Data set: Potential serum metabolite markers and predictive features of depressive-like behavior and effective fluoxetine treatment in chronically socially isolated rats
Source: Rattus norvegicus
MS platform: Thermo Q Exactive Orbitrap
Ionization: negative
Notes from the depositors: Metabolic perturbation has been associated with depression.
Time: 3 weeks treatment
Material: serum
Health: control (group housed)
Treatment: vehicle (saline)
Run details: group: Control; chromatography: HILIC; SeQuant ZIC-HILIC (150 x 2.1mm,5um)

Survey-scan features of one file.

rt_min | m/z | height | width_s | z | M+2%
12.56 | 218.9637 | 2.3e4 | 46 | - | -
12.56 | 197.9638 | 2.0e4 | 17 | - | -
12.56 | 92.9287 | 1.5e4 | 17 | - | -
12.56 | 126.9063 | 1.3e4 | 103 | - | -
12.56 | 802.5613 | 1.1e4 | 17 | - | -
12.56 | 394.8908 | 1.1e4 | 13 | - | -
12.56 | 457.2362 | 8.6e3 | 60 | - | -
12.62 | 134.8663 | 5.6e5 | 13 | - | -
12.62 | 149.9956 | 5.1e5 | 288 | - | -
12.62 | 103.0412 | 4.8e5 | 30 | - | -
12.62 | 231.9320 | 4.4e5 | 13 | - | -
12.62 | 61.9882 | 3.7e5 | 23 | - | -
12.62 | 146.9398 | 3.3e5 | 13 | - | -
12.62 | 136.8644 | 1.8e5 | 17 | - | -
12.62 | 192.9294 | 8.9e4 | 13 | - | -
12.62 | 102.9499 | 8.2e4 | 17 | - | -
12.62 | 187.9426 | 7.9e4 | 17 | - | -
12.62 | 189.9323 | 6.5e4 | 13 | - | -
12.62 | 293.0368 | 5.6e4 | 20 | - | -
12.62 | 146.9246 | 5.3e4 | 13 | - | -
12.62 | 188.9340 | 4.7e4 | 13 | - | -
12.62 | 89.0158 | 4.3e4 | 23 | - | -
12.62 | 400.1118 | 4.0e4 | 17 | - | -
12.62 | 194.9249 | 3.8e4 | 30 | - | -
12.62 | 232.9320 | 3.7e4 | 13 | - | -
12.62 | 98.9078 | 3.5e4 | 23 | - | -
12.62 | 203.9371 | 3.1e4 | 10 | - | -
12.62 | 188.9500 | 3.0e4 | 20 | - | -
12.62 | 858.4586 | 2.8e4 | 23 | - | -
12.62 | 144.9444 | 2.7e4 | 13 | - | -
12.62 | 80.9172 | 1.1e4 | 53 | - | -
12.62 | 130.9589 | 1.0e4 | 87 | - | -
12.67 | 128.0366 | 5.9e5 | 13 | 1 | -
12.67 | 225.0499 | 4.1e5 | 13 | - | -
12.67 | 141.0682 | 1.7e5 | 13 | - | -
12.67 | 422.1271 | 7.5e4 | 10 | - | -
12.67 | 73.0296 | 2.9e4 | 69 | - | -
12.67 | 300.1929 | 2.9e4 | 30 | - | -
12.67 | 144.0466 | 2.5e4 | 667 | - | -
12.67 | 124.0416 | 1.3e4 | 49 | - | -
12.67 | 181.0612 | 1.3e4 | 23 | - | -
12.67 | 315.0933 | 1.2e4 | 60 | - | -
12.67 | 166.0520 | 1.1e4 | 33 | - | -
12.67 | 215.0104 | 9.7e3 | 106 | - | -
12.67 | 159.1037 | 8.0e3 | 37 | - | -
12.73 | 133.0154 | 5.2e5 | 13 | 1 | -
12.73 | 147.0310 | 3.6e5 | 13 | 1 | -
12.73 | 157.0628 | 2.9e5 | 10 | - | -
12.73 | 210.0656 | 1.8e5 | 17 | - | -
12.73 | 237.0843 | 1.8e5 | 13 | - | -
12.73 | 175.0733 | 1.5e5 | 13 | - | -
12.73 | 114.0573 | 1.0e5 | 17 | - | -
12.73 | 212.0626 | 5.1e4 | 13 | - | -
12.73 | 320.0184 | 4.7e4 | 17 | - | -
12.73 | 221.0127 | 4.5e4 | 63 | - | -
12.73 | 144.0313 | 4.2e4 | 37 | - | -
12.73 | 163.0259 | 4.1e4 | 103 | - | -
12.73 | 126.0209 | 3.4e4 | 136 | - | -
12.73 | 148.9921 | 3.0e4 | 13 | - | -
12.73 | 540.3305 | 3.0e4 | 90 | - | -
12.73 | 99.9267 | 2.7e4 | 80 | - | -
12.73 | 234.0445 | 2.4e4 | 13 | - | -
12.73 | 141.0205 | 2.2e4 | 53 | - | -
12.73 | 68.0142 | 1.7e4 | 36 | - | -
12.73 | 139.0525 | 1.4e4 | 40 | - | -
12.73 | 259.0932 | 1.3e4 | 23 | - | -
12.78 | 131.0890 | 3.5e5 | 10 | - | -
12.78 | 175.0868 | 3.4e5 | 10 | - | -
12.78 | 174.0972 | 2.4e5 | 13 | - | -
12.78 | 131.0880 | 1.9e5 | 13 | - | -
12.78 | 220.0943 | 1.6e5 | 10 | - | -
12.78 | 310.0633 | 1.1e5 | 17 | - | -
12.78 | 439.1534 | 9.2e4 | 13 | - | -
12.78 | 232.0473 | 7.5e4 | 13 | - | -
12.78 | 174.0956 | 6.6e4 | 13 | - | -
12.78 | 264.1200 | 6.3e4 | 13 | - | -
12.78 | 259.0658 | 5.5e4 | 17 | - | -
12.78 | 129.0207 | 5.0e4 | 83 | - | -
12.78 | 286.1020 | 4.7e4 | 16 | - | -
12.78 | 89.0340 | 4.0e4 | 49 | - | -
12.78 | 361.0226 | 3.9e4 | 20 | - | -
12.78 | 159.0309 | 2.2e4 | 30 | - | -
12.78 | 324.0935 | 1.9e4 | 33 | - | -
12.78 | 173.0828 | 1.8e4 | 23 | - | -
12.78 | 293.0988 | 1.3e4 | 23 | - | -
12.78 | 150.9926 | 1.2e4 | 40 | - | -
12.78 | 129.9375 | 1.1e4 | 20 | - | -
12.78 | 157.0880 | 1.1e4 | 120 | - | -
12.78 | 162.0207 | 1.1e4 | 77 | - | -
12.78 | 118.0173 | 9.3e3 | 166 | - | -
12.78 | 89.0087 | 9.3e3 | 63 | - | -
12.84 | 126.9372 | 3.1e5 | 16 | - | -
12.84 | 286.0602 | 2.0e5 | 27 | 1 | 5
12.84 | 246.1096 | 1.3e5 | 10 | - | -
12.84 | 71.0139 | 1.0e5 | 20 | - | -
12.84 | 171.0422 | 3.6e4 | 10 | - | -
12.84 | 135.9722 | 3.0e4 | 106 | - | -
12.84 | 189.0525 | 2.2e4 | 10 | - | -
12.84 | 173.9633 | 1.3e4 | 47 | - | -
12.84 | 77.0156 | 1.2e4 | 33 | - | -
12.89 | 89.0222 | 1.8e5 | 20 | - | -
12.89 | 269.0878 | 1.8e5 | 17 | 1 | -
12.89 | 160.0626 | 6.0e4 | 13 | - | -
12.89 | 529.7546 | 1.9e4 | 23 | - | -
12.89 | 164.0728 | 1.9e4 | 80 | - | -
12.89 | 833.8789 | 1.5e4 | 23 | - | -
12.95 | 312.1089 | 9.2e4 | 13 | - | -
12.95 | 632.2050 | 1.9e4 | 17 | - | -
12.95 | 118.0605 | 8.2e3 | 50 | - | -
13.01 | 61.9883 | 3.5e5 | 13 | - | -
13.01 | 268.0860 | 2.1e5 | 13 | - | -
13.01 | 252.0661 | 1.3e5 | 13 | - | -
13.01 | 282.0360 | 6.1e4 | 13 | - | -
13.01 | 178.0730 | 5.8e4 | 17 | - | -
13.01 | 354.0463 | 1.2e4 | 47 | - | -
13.01 | 269.0264 | 9.9e3 | 20 | - | -
13.06 | 303.1309 | 6.1e5 | 13 | 1 | -
13.06 | 296.0863 | 4.4e5 | 13 | 1 | -
13.06 | 401.2153 | 3.6e5 | 13 | 1 | -
13.06 | 549.1670 | 9.3e4 | 13 | - | -
13.06 | 256.0940 | 8.9e4 | 13 | - | -
13.06 | 364.0739 | 8.9e4 | 13 | - | -
13.06 | 255.0601 | 8.8e4 | 10 | - | -
13.06 | 171.9480 | 7.2e4 | 40 | - | -
13.06 | 325.1129 | 5.0e4 | 13 | - | -
13.06 | 89.0342 | 3.6e4 | 33 | - | -
13.06 | 275.1016 | 3.5e4 | 13 | - | -
13.06 | 432.0612 | 3.4e4 | 13 | - | -
13.06 | 266.0881 | 3.2e4 | 33 | - | -
13.06 | 423.1975 | 2.3e4 | 13 | - | -
13.06 | 187.9426 | 2.2e4 | 13 | - | -
13.06 | 267.0721 | 1.9e4 | 83 | - | -
13.06 | 157.0517 | 1.2e4 | 120 | - | -
13.06 | 500.0488 | 1.2e4 | 13 | - | -
13.06 | 229.9375 | 9.9e3 | 80 | - | -
13.06 | 802.5606 | 9.6e3 | 33 | - | -
13.06 | 164.8919 | 8.3e3 | 50 | - | -
13.12 | 128.9343 | 2.3e5 | 83 | - | -
13.12 | 216.0994 | 5.6e4 | 13 | - | -
13.12 | 832.8760 | 3.1e4 | 30 | 2 | -
13.12 | 112.9828 | 2.9e4 | 20 | - | -
13.12 | 138.0320 | 2.8e4 | 40 | - | -
13.12 | 122.0010 | 1.7e4 | 156 | - | -
13.12 | 134.0009 | 1.4e4 | 169 | - | -
13.12 | 192.9891 | 8.9e3 | 37 | - | -
13.12 | 161.0230 | 8.5e3 | 44 | - | -
13.12 | 121.0722 | 8.4e3 | 23 | - | -
13.17 | 75.0089 | 4.4e5 | 23 | - | -
13.17 | 89.0223 | 2.3e5 | 70 | - | -
13.17 | 131.0474 | 1.1e5 | 13 | - | -
13.17 | 236.0780 | 3.8e4 | 13 | - | -
13.17 | 112.9833 | 2.5e4 | 34 | - | -
13.17 | 189.0525 | 2.5e4 | 13 | - | -
13.17 | 387.1145 | 1.7e4 | 23 | - | -
13.17 | 170.9452 | 1.1e4 | 60 | - | -
13.23 | 126.9372 | 3.6e5 | 27 | - | -
13.23 | 174.0028 | 2.6e5 | 50 | 1 | -
13.23 | 157.0128 | 2.5e5 | 183 | - | -
13.23 | 86.0002 | 2.2e5 | 37 | - | -
13.23 | 116.9085 | 1.5e5 | 93 | - | -
13.23 | 293.0813 | 1.0e5 | 13 | - | -
13.23 | 248.9606 | 6.2e4 | 63 | - | -
13.23 | 146.9842 | 3.9e4 | 50 | - | -
13.23 | 112.9916 | 2.3e4 | 27 | - | -
13.23 | 292.9866 | 2.0e4 | 50 | - | -
13.23 | 384.9355 | 2.0e4 | 33 | - | -
13.23 | 309.1304 | 1.7e4 | 17 | - | -
13.23 | 148.9811 | 1.4e4 | 60 | - | -
13.23 | 312.1300 | 1.2e4 | 37 | - | -
13.23 | 452.9227 | 1.1e4 | 57 | - | -
13.23 | 428.9614 | 1.0e4 | 50 | - | -
13.23 | 222.0002 | 8.9e3 | 30 | - | -
13.28 | 172.9587 | 4.9e4 | 63 | - | -
13.28 | 202.0841 | 4.7e4 | 10 | - | -
13.28 | 645.8027 | 2.0e4 | 17 | - | -
13.28 | 157.0377 | 1.4e4 | 13 | - | -
13.28 | 306.9993 | 1.1e4 | 80 | - | -
13.28 | 331.0260 | 9.8e3 | 87 | - | -
13.28 | 541.3336 | 8.9e3 | 37 | - | -
13.28 | 149.9981 | 8.9e3 | 33 | - | -
13.28 | 164.0477 | 8.2e3 | 186 | - | -
13.34 | 275.0320 | 4.0e5 | 10 | - | -
13.34 | 118.9054 | 1.4e5 | 90 | - | -
13.34 | 124.0086 | 1.4e5 | 13 | - | -
13.34 | 243.9681 | 7.1e4 | 77 | - | -
13.34 | 215.0335 | 6.5e4 | 60 | - | -
13.34 | 314.0188 | 5.6e4 | 20 | - | -
13.34 | 280.0285 | 4.9e4 | 47 | - | -
13.34 | 336.1414 | 3.1e4 | 24 | - | -
13.34 | 205.0836 | 3.1e4 | 13 | - | -
13.34 | 259.0130 | 3.1e4 | 17 | - | -
13.34 | 280.1038 | 2.9e4 | 13 | - | -
13.34 | 296.0081 | 2.9e4 | 20 | - | -
13.34 | 250.0183 | 2.7e4 | 90 | - | -
13.34 | 187.0427 | 2.0e4 | 34 | - | -
13.34 | 191.0570 | 1.8e4 | 90 | - | -
13.34 | 208.9352 | 1.3e4 | 44 | - | -
13.34 | 232.9250 | 1.2e4 | 47 | - | -
13.34 | 235.9539 | 1.2e4 | 47 | - | -
13.34 | 258.0748 | 1.1e4 | 24 | - | -
13.34 | 165.0202 | 1.1e4 | 27 | - | -
13.34 | 118.0061 | 1.1e4 | 73 | - | -
13.34 | 178.9782 | 1.1e4 | 57 | - | -
13.34 | 195.0423 | 1.0e4 | 43 | - | -
13.34 | 146.0259 | 9.8e3 | 70 | - | -
13.34 | 342.9572 | 9.2e3 | 54 | - | -
13.34 | 163.0411 | 8.6e3 | 96 | - | -
13.40 | 61.9883 | 4.7e5 | 47 | - | -
13.40 | 71.0139 | 1.0e5 | 13 | - | -
13.40 | 220.0080 | 6.2e4 | 87 | - | -
13.40 | 262.9895 | 3.2e4 | 44 | - | -
13.40 | 154.9485 | 2.4e4 | 97 | - | -
13.40 | 217.0301 | 2.0e4 | 60 | - | -
13.40 | 308.9961 | 1.1e4 | 57 | - | -
13.40 | 588.3307 | 8.8e3 | 60 | - | -
13.40 | 156.0062 | 8.8e3 | 57 | - | -
13.40 | 194.9064 | 8.7e3 | 30 | - | -
13.45 | 696.3275 | 2.5e5 | 13 | 2 | -
13.45 | 260.0887 | 8.9e4 | 13 | - | -
13.45 | 83.0255 | 7.5e4 | 116 | - | -
13.45 | 666.3218 | 6.4e4 | 20 | 2 | -
13.45 | 147.0423 | 3.7e4 | 13 | - | -
13.45 | 89.0040 | 3.6e4 | 23 | - | -
13.45 | 241.1310 | 3.6e4 | 13 | - | -
13.45 | 112.9834 | 2.8e4 | 37 | - | -
13.45 | 286.1773 | 2.8e4 | 17 | - | -
13.45 | 564.3307 | 1.5e4 | 96 | - | -
13.45 | 213.9112 | 1.3e4 | 34 | - | -
13.45 | 217.0834 | 1.2e4 | 57 | - | -
13.51 | 103.0412 | 4.9e5 | 219 | - | -
13.51 | 580.2788 | 4.2e5 | 17 | 2 | -
13.51 | 132.8691 | 3.9e5 | 37 | - | -
13.51 | 89.0473 | 5.5e4 | 86 | - | -
13.51 | 188.9870 | 4.6e4 | 17 | - | -
13.51 | 648.2000 | 4.3e4 | 20 | - | -
13.51 | 242.0522 | 4.0e4 | 60 | - | -
13.51 | 752.2476 | 3.8e4 | 13 | - | -
13.51 | 591.2696 | 2.6e4 | 13 | - | -
13.51 | 360.9742 | 1.5e4 | 54 | - | -
13.51 | 194.1040 | 1.3e4 | 97 | - | -
13.51 | 142.9829 | 1.2e4 | 80 | - | -
13.51 | 306.9191 | 8.9e3 | 57 | - | -
13.51 | 154.9973 | 8.9e3 | 50 | - | -
13.51 | 88.9888 | 8.7e3 | 40 | - | -
13.51 | 496.9490 | 8.5e3 | 27 | - | -
13.51 | 132.0760 | 8.1e3 | 80 | - | -
13.56 | 641.7939 | 3.8e4 | 13 | 2 | -
13.56 | 121.9454 | 1.5e4 | 44 | - | -
13.56 | 77.0156 | 1.5e4 | 37 | - | -
13.56 | 394.8904 | 1.4e4 | 54 | - | -
13.62 | 73.9707 | 8.4e4 | 155 | - | -
13.62 | 307.1146 | 4.6e4 | 13 | - | -
13.62 | 119.9483 | 3.8e4 | 50 | - | -
13.62 | 158.0162 | 1.2e4 | 54 | - | -
13.62 | 101.9820 | 8.1e3 | 37 | - | -
13.62 | 94.9815 | 8.1e3 | 37 | - | -
13.67 | 775.3619 | 4.1e5 | 17 | 2 | -
13.67 | 110.9866 | 4.3e4 | 43 | - | -
13.67 | 197.9639 | 2.7e4 | 50 | - | -
13.67 | 244.0939 | 1.5e4 | 17 | - | -
13.67 | 187.0087 | 1.5e4 | 77 | - | -
13.67 | 211.9140 | 1.5e4 | 54 | - | -
13.67 | 724.8375 | 1.3e4 | 13 | - | -
13.67 | 94.9258 | 1.3e4 | 57 | - | -
13.67 | 340.9598 | 8.0e3 | 57 | - | -
13.73 | 126.9372 | 3.7e5 | 46 | - | -
13.73 | 128.9343 | 2.6e5 | 40 | - | -
13.73 | 146.9671 | 2.4e5 | 47 | - | -
13.73 | 235.9264 | 1.3e5 | 30 | - | -
13.73 | 336.8587 | 1.2e5 | 17 | - | -
13.73 | 258.0387 | 9.6e4 | 13 | - | -
13.73 | 192.9295 | 9.3e4 | 79 | - | -
13.73 | 189.9324 | 6.5e4 | 142 | - | -
13.73 | 146.9246 | 5.1e4 | 40 | - | -
13.73 | 162.8402 | 4.7e4 | 13 | - | -
13.73 | 160.8431 | 4.5e4 | 13 | - | -
13.73 | 352.8533 | 3.0e4 | 23 | - | -
13.73 | 90.9340 | 2.3e4 | 17 | - | -
13.73 | 145.9428 | 2.2e4 | 113 | - | -
13.73 | 240.9111 | 1.8e4 | 17 | - | -
13.73 | 348.8590 | 1.5e4 | 43 | - | -
13.73 | 259.1200 | 1.5e4 | 27 | - | -
13.73 | 182.8973 | 1.1e4 | 142 | - | -
13.73 | 118.9282 | 9.9e3 | 73 | - | -
13.73 | 128.0730 | 9.3e3 | 93 | - | -
13.79 | 161.0578 | 6.0e4 | 13 | - | -
13.79 | 89.0479 | 5.3e4 | 23 | - | -
13.79 | 180.0788 | 4.0e4 | 13 | - | -
13.79 | 136.0891 | 3.9e4 | 13 | - | -
13.79 | 232.0942 | 2.4e4 | 33 | - | -
13.79 | 148.9199 | 2.0e4 | 63 | - | -
13.79 | 142.0520 | 1.6e4 | 318 | - | -
13.79 | 660.7098 | 1.2e4 | 40 | - | -
13.79 | 121.0421 | 1.1e4 | 140 | - | -
13.79 | 164.8370 | 1.0e4 | 20 | - | -
13.79 | 128.0543 | 8.8e3 | 103 | - | -
13.84 | 135.0312 | 6.0e5 | 53 | - | -
13.84 | 333.0593 | 2.3e5 | 13 | - | -
13.84 | 273.1206 | 9.9e4 | 13 | - | -
13.84 | 71.0139 | 9.5e4 | 40 | - | -
13.84 | 89.0349 | 3.3e4 | 37 | - | -
13.84 | 138.0320 | 3.0e4 | 43 | - | -
13.84 | 506.0634 | 1.6e4 | 23 | - | -
13.84 | 272.0977 | 9.6e3 | 40 | - | -
13.84 | 163.0622 | 8.0e3 | 40 | - | -
13.90 | 91.0293 | 1.8e5 | 63 | - | -
13.90 | 243.1716 | 3.9e4 | 10 | - | -
13.90 | 145.0994 | 1.8e4 | 13 | - | -
13.90 | 360.0593 | 1.8e4 | 16 | - | -
13.90 | 386.0629 | 1.4e4 | 16 | - | -
13.90 | 433.2362 | 9.5e3 | 26 | - | -
13.90 | 209.0561 | 8.9e3 | 30 | - | -
13.95 | 559.2040 | 4.5e5 | 13 | 1 | -
13.95 | 370.0884 | 3.5e5 | 16 | 1 | -
13.95 | 201.0388 | 2.8e5 | 26 | 1 | -
13.95 | 346.1273 | 1.7e5 | 16 | 1 | -
13.95 | 356.0989 | 1.0e5 | 13 | - | -
13.95 | 627.1917 | 9.6e4 | 16 | - | -
13.95 | 292.0724 | 9.5e4 | 16 | - | -
13.95 | 168.0441 | 7.4e4 | 13 | - | -
13.95 | 319.0913 | 5.0e4 | 16 | - | -
13.95 | 75.5269 | 4.9e4 | 13 | - | -
13.95 | 152.9969 | 4.2e4 | 16 | - | -
13.95 | 448.0315 | 3.9e4 | 16 | - | -
13.95 | 294.0691 | 3.7e4 | 13 | - | -
13.95 | 402.0257 | 3.7e4 | 16 | - | -
13.95 | 695.1795 | 2.8e4 | 16 | - | -
13.95 | 186.9236 | 2.8e4 | 16 | - | -
13.95 | 204.0485 | 2.7e4 | 26 | - | -
13.95 | 171.0074 | 2.6e4 | 33 | - | -
13.95 | 98.9078 | 2.6e4 | 50 | - | -
13.95 | 165.9071 | 2.6e4 | 20 | - | -
13.95 | 243.0276 | 1.8e4 | 16 | - | -
13.95 | 425.9641 | 1.5e4 | 13 | - | -
13.95 | 188.9216 | 1.1e4 | 16 | - | -
13.95 | 160.0229 | 1.1e4 | 126 | - | -
13.95 | 172.0989 | 1.0e4 | 113 | - | -
13.95 | 576.1929 | 9.6e3 | 13 | - | -
13.95 | 123.0214 | 8.6e3 | 66 | - | -
14.01 | 129.0571 | 3.4e5 | 66 | - | -
14.01 | 438.0758 | 5.8e4 | 23 | - | -
14.01 | 89.0022 | 4.6e4 | 36 | - | -
14.01 | 163.9093 | 3.2e4 | 33 | - | -
14.01 | 78.9587 | 2.9e4 | 40 | - | -
14.01 | 159.8705 | 2.4e4 | 59 | - | -
14.01 | 470.0126 | 1.1e4 | 20 | - | -
14.01 | 182.9221 | 1.0e4 | 23 | - | -
14.01 | 140.0114 | 1.0e4 | 116 | - | -
14.01 | 541.3339 | 8.9e3 | 26 | - | -
14.01 | 763.1680 | 8.3e3 | 16 | - | -
14.01 | 146.9624 | 8.3e3 | 26 | - | -
14.06 | 155.8753 | 1.6e5 | 66 | - | -
14.06 | 157.8732 | 8.2e4 | 56 | - | -
14.06 | 247.0436 | 3.7e4 | 30 | - | -
14.06 | 224.0682 | 3.3e4 | 20 | - | -
14.06 | 414.1149 | 2.2e4 | 20 | - | -
14.06 | 661.3063 | 1.7e4 | 13 | 2 | -
14.06 | 102.0207 | 1.6e4 | 83 | - | -
14.06 | 180.9245 | 1.3e4 | 33 | - | -
14.06 | 233.1550 | 9.3e3 | 226 | - | -
14.06 | 159.1037 | 8.8e3 | 169 | - | -
14.06 | 199.0231 | 8.2e3 | 56 | - | -
14.12 | 89.0355 | 2.7e4 | 56 | - | -
14.12 | 144.9444 | 2.6e4 | 40 | - | -
14.12 | 185.0131 | 2.2e4 | 103 | - | -
14.12 | 238.9499 | 1.5e4 | 73 | - | -
14.12 | 77.0156 | 1.4e4 | 16 | - | -
14.12 | 191.0682 | 1.3e4 | 16 | - | -
14.17 | 129.0207 | 3.0e4 | 46 | - | -
14.17 | 153.0316 | 8.1e3 | 113 | - | -
14.17 | 176.8442 | 8.0e3 | 123 | - | -
14.23 | 220.0079 | 2.7e4 | 46 | - | -
14.23 | 221.0127 | 2.0e4 | 39 | - | -
14.23 | 293.0490 | 2.0e4 | 50 | - | -
14.23 | 280.0285 | 1.4e4 | 36 | - | -
14.23 | 711.8308 | 1.3e4 | 20 | 2 | -
14.23 | 250.0182 | 1.2e4 | 43 | - | -
14.23 | 152.0033 | 1.0e4 | 50 | - | -
14.28 | 237.0554 | 8.2e4 | 13 | - | -
14.28 | 195.9928 | 2.5e4 | 40 | - | -
14.28 | 77.0157 | 1.5e4 | 30 | - | -
14.33 | 360.9741 | 1.0e4 | 50 | - | -
14.39 | 116.9299 | 1.6e5 | 36 | - | -
14.39 | 124.0086 | 3.6e4 | 46 | - | -
14.39 | 162.8950 | 2.7e4 | 139 | - | -
14.39 | 112.9828 | 2.2e4 | 53 | - | -
14.39 | 386.8410 | 8.0e3 | 99 | - | -
14.44 | 126.9372 | 4.1e5 | 30 | - | -
14.44 | 227.1156 | 4.1e5 | 13 | 1 | -
14.44 | 86.0002 | 1.7e5 | 50 | - | -
14.44 | 129.9770 | 6.4e4 | 109 | - | -
14.44 | 66.0097 | 5.9e4 | 13 | - | -
14.44 | 294.1127 | 2.4e4 | 10 | - | -
14.44 | 217.0302 | 2.1e4 | 43 | - | -
14.44 | 112.9913 | 2.0e4 | 36 | - | -
14.44 | 306.9993 | 1.3e4 | 56 | - | -
14.44 | 170.9452 | 1.1e4 | 86 | - | -
14.44 | 124.0165 | 9.7e3 | 36 | - | -
14.50 | 61.9883 | 5.8e5 | 23 | - | -
14.50 | 89.0279 | 1.8e5 | 56 | - | -
